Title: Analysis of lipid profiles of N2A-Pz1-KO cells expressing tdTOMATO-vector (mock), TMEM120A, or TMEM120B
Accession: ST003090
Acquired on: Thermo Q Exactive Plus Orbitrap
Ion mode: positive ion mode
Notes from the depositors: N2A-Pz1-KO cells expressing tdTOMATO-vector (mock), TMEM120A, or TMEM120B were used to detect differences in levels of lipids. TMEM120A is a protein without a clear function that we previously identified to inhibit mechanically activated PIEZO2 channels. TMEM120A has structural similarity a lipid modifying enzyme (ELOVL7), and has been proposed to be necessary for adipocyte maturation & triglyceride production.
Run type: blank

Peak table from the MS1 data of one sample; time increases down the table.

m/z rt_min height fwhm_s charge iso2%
308.2506 7.46 3.8e4 52 - -
344.2050 7.46 2.0e4 6 - -
317.1290 7.47 2.0e4 7 - -
309.1481 7.49 2.2e4 17 - -
442.3157 7.49 1.7e4 28 - -
394.3520 7.49 1.6e4 47 - -
410.1933 7.50 1.9e4 15 - -
490.2791 7.50 1.7e4 12 - -
311.2204 7.51 1.7e4 6 - -
317.1716 7.51 4.2e4 37 - -
309.2053 7.51 2.0e4 6 - -
313.1982 7.51 1.4e4 17 - -
367.1898 7.52 5.0e4 24 1 -
886.3269 7.52 2.0e4 13 1 -
452.6820 7.52 1.9e4 16 - -
457.1356 7.52 1.4e4 4 - -
359.2252 7.53 1.8e4 39 - -
344.2061 7.53 1.4e4 7 - -
556.2745 7.54 2.3e4 21 - -
472.2535 7.55 1.8e4 24 - -
464.1956 7.55 1.3e4 12 - -
334.1555 7.56 1.6e4 9 - -
496.2217 7.56 1.5e4 8 - -
479.1951 7.57 2.5e4 13 - -
567.9138 7.57 1.7e4 11 - -
389.1715 7.57 1.6e4 32 - -
345.2629 7.57 1.3e4 18 - -
398.3623 7.57 2.7e4 17 - -
410.1649 7.57 1.9e4 20 - -
452.1803 7.58 3.0e4 17 - -
366.2845 7.59 5.2e4 10 - -
430.1490 7.59 1.5e4 30 - -
336.1566 7.60 2.8e4 13 - -
377.1658 7.60 1.5e4 36 - -
311.2209 7.60 1.5e4 6 - -
398.9234 7.62 2.4e4 33 - -
424.3625 7.63 2.8e4 40 - -
309.2055 7.63 2.3e4 8 - -
376.2687 7.63 1.3e4 20 - -
428.3000 7.63 2.2e4 52 - -
635.3469 7.64 2.0e4 15 - -
386.1955 7.64 1.9e4 15 - -
331.1199 7.64 1.5e4 15 - -
396.9270 7.65 3.7e4 33 - -
359.2395 7.65 1.7e4 39 - -
435.1044 7.65 1.4e4 23 - -
382.2793 7.66 1.5e4 28 - -
425.1484 7.67 2.7e4 9 - -
460.2815 7.67 2.4e4 13 - -
435.1708 7.67 1.5e4 8 - -
617.9785 7.67 1.3e4 64 - -
416.2999 7.67 1.3e4 49 - -
365.2769 7.68 4.8e4 21 - -
367.2879 7.68 1.9e4 19 - -
444.3313 7.68 1.5e4 13 - -
344.2059 7.69 1.6e4 3 - -
363.2310 7.69 1.5e4 10 - -
349.2577 7.70 2.1e4 28 - -
311.2209 7.70 1.9e4 4 - -
357.2376 7.70 1.8e4 58 - -
368.2789 7.70 1.5e4 39 - -
433.2535 7.70 2.8e4 11 - -
325.1976 7.71 4.2e4 35 - -
344.2982 7.71 3.3e4 18 - -
459.2930 7.71 1.5e4 11 - -
310.2582 7.71 1.4e4 26 - -
371.2393 7.72 2.9e4 30 - -
489.2087 7.72 2.8e4 15 - -
389.1987 7.72 1.9e4 10 - -
500.2933 7.72 1.7e4 12 - -
476.3043 7.72 1.7e4 8 - -
418.9084 7.72 1.6e4 20 - -
486.2596 7.72 1.5e4 11 - -
447.2247 7.72 1.3e4 8 - -
309.2056 7.73 3.1e4 8 - -
342.1694 7.73 1.4e4 22 - -
443.2745 7.74 2.5e4 15 - -
514.3092 7.74 1.7e4 9 - -
353.2917 7.75 1.9e4 15 - -
408.3466 7.75 1.6e4 20 - -
382.2947 7.75 1.4e4 5 - -
337.2341 7.76 2.8e4 30 - -
400.3415 7.76 2.0e4 33 - -
428.3364 7.76 1.7e4 7 - -
384.2737 7.76 1.3e4 7 - -
365.2891 7.76 5.1e4 34 - -
569.3506 7.76 2.7e4 16 - -
388.3050 7.76 1.5e4 31 - -
426.2631 7.77 3.4e4 22 1 -
418.2346 7.77 2.2e4 12 - -
411.2431 7.77 1.8e4 17 - -
339.2761 7.77 1.6e4 11 - -
390.2031 7.77 1.4e4 3 - -
352.2622 7.77 1.3e4 6 - -
351.1948 7.78 2.2e4 20 - -
512.2846 7.78 1.5e4 14 - -
410.3257 7.78 1.4e4 4 - -
454.9150 7.78 1.3e4 6 - -
373.1766 7.79 3.2e4 14 - -
341.1405 7.79 1.9e4 17 - -
441.1595 7.79 1.7e4 16 - -
416.3362 7.79 1.5e4 60 - -
341.2680 7.79 1.5e4 7 - -
388.2743 7.79 1.4e4 26 - -
363.2309 7.79 1.4e4 6 - -
454.2943 7.79 1.3e4 12 - -
463.1414 7.80 4.5e4 13 - -
393.1287 7.80 2.8e4 16 - -
370.1851 7.80 1.7e4 6 - -
333.2823 7.80 1.6e4 25 - -
470.4060 7.81 4.0e4 13 - -
348.2908 7.81 4.0e4 15 - -
374.2529 7.81 2.1e4 11 - -
330.2803 7.81 2.0e4 15 - -
377.1912 7.81 1.7e4 12 - -
434.3102 7.81 1.3e4 11 - -
378.3206 7.82 5.3e4 37 - -
441.1959 7.82 4.3e4 13 - -
471.3056 7.82 3.0e4 11 - -
303.3080 7.82 2.6e4 13 - -
652.3092 7.82 2.0e4 4 - -
617.9782 7.82 1.6e4 4 - -
491.8731 7.82 1.5e4 6 - -
444.3312 7.82 1.3e4 8 - -
394.9294 7.82 3.3e4 26 - -
379.1508 7.82 2.5e4 18 - -
339.2498 7.82 1.8e4 7 - -
444.2373 7.82 1.8e4 20 - -
551.1891 7.83 3.3e4 17 - -
317.2680 7.83 2.7e4 11 - -
391.1636 7.83 2.5e4 11 - -
326.2657 7.83 1.7e4 13 - -
303.2161 7.83 1.7e4 33 - -
306.9191 7.83 1.6e4 3 - -
386.2316 7.84 2.5e4 32 - -
303.2717 7.84 1.9e4 26 - -
321.2459 7.84 1.8e4 33 - -
638.2934 7.84 1.7e4 3 - -
356.2424 7.84 1.5e4 5 - -
375.0190 7.84 1.3e4 4 - -
352.2687 7.85 3.8e4 39 - -
312.1289 7.85 2.1e4 10 - -
402.3570 7.85 1.7e4 28 - -
565.9463 7.85 1.5e4 5 - -
323.2614 7.86 4.9e4 30 - -
328.2168 7.86 2.4e4 17 - -
357.1688 7.86 2.1e4 13 - -
355.1531 7.86 2.0e4 17 - -
376.2685 7.86 1.3e4 6 - -
336.2372 7.87 2.8e4 12 - -
360.2374 7.87 1.8e4 85 - -
428.3727 7.87 1.5e4 7 - -
432.3308 7.87 1.4e4 4 - -
454.3726 7.87 1.4e4 7 - -
334.2943 7.87 1.3e4 5 - -
374.1591 7.88 4.0e4 19 - -
379.1143 7.88 1.7e4 16 - -
343.1308 7.89 2.1e4 6 - -
354.2263 7.89 1.6e4 5 - -
340.9688 7.89 1.5e4 67 - -
309.2053 7.89 3.8e4 10 - -
337.0741 7.89 3.4e4 11 - -
456.2735 7.89 2.2e4 22 - -
304.2264 7.89 2.0e4 27 - -
552.1923 7.89 1.8e4 8 - -
331.1725 7.90 2.4e4 29 - -
552.8959 7.90 1.4e4 5 - -
331.2835 7.91 2.5e4 21 - -
315.0923 7.91 2.4e4 18 - -
321.2417 7.91 1.7e4 21 - -
414.2394 7.91 1.7e4 9 - -
366.3358 7.91 1.6e4 4 - -
309.1478 7.91 1.5e4 7 - -
658.9954 7.91 1.3e4 7 - -
306.2349 7.92 2.9e4 28 - -
372.2349 7.92 2.8e4 23 - -
652.3088 7.92 2.0e4 8 - -
593.9046 7.92 1.7e4 7 - -
338.3022 7.92 1.4e4 4 - -
315.1559 7.93 4.7e4 26 - -
316.1935 7.93 4.3e4 16 - -
400.1664 7.93 2.7e4 12 - -
372.1797 7.93 1.9e4 12 - -
374.2894 7.93 1.9e4 47 - -
333.1182 7.93 1.6e4 5 - -
332.1147 7.93 1.5e4 4 - -
370.9479 7.93 1.5e4 4 - -
316.2112 7.93 1.4e4 3 - -
416.2997 7.93 1.4e4 8 - -
323.2572 7.93 1.3e4 3 - -
311.2038 7.94 5.1e4 22 - -
500.3337 7.94 5.1e4 16 - -
341.3043 7.94 2.4e4 14 - -
567.9096 7.94 2.4e4 29 - -
381.2821 7.94 2.3e4 18 - -
485.2847 7.94 1.5e4 7 - -
350.0626 7.94 1.5e4 4 - -
308.2060 7.94 1.4e4 3 - -
505.9738 7.94 1.3e4 5 - -
478.9455 7.95 3.7e4 22 - -
